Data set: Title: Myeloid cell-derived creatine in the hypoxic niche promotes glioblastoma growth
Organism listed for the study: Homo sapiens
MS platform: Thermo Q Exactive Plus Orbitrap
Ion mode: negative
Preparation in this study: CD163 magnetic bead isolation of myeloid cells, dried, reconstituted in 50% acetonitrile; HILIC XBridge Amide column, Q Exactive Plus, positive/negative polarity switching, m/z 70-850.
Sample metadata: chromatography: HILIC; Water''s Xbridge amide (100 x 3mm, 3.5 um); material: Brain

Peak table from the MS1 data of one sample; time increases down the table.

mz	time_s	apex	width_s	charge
172.8633	903	1.2e5	16	-
331.0934	903	1.1e5	17	-
157.0869	903	9.8e4	43	-
169.8773	905	2.3e5	29	-
413.2158	905	1.9e5	12	-
173.1315	905	1.7e5	16	-
165.0223	905	1.5e5	14	-
135.0297	905	1.3e5	19	-
210.0842	907	2.0e5	19	-
309.0370	907	1.9e5	23	-
157.0058	907	1.6e5	108	-
171.1026	909	1.7e5	25	-
166.9836	909	1.2e5	15	-
304.1880	913	2.8e5	12	-
278.1438	913	2.2e5	41	-
189.1243	915	9.5e5	21	-
71.0138	915	1.9e5	49	-
341.1917	915	1.9e5	27	-
301.0513	915	1.7e5	10	-
85.0294	915	1.7e5	60	-
257.0155	915	1.5e5	27	-
286.1046	915	1.4e5	19	-
112.9855	917	2.8e6	19	-
145.0908	917	1.6e6	19	-
319.2099	917	1.5e6	15	1
493.3221	917	3.5e5	12	-
145.1110	917	3.0e5	17	-
133.0506	917	2.8e5	14	-
143.0350	917	2.6e5	33	-
154.9472	917	1.9e5	54	-
163.0248	917	1.8e5	12	-
202.0720	917	1.8e5	41	-
127.0400	917	1.7e5	31	-
145.1029	919	2.9e6	19	-
283.1328	919	1.9e6	10	-
145.1446	919	1.4e6	12	-
145.1059	919	1.2e6	21	-
145.1075	919	8.1e5	17	-
361.1105	919	7.8e5	14	-
357.1660	919	5.7e5	17	-
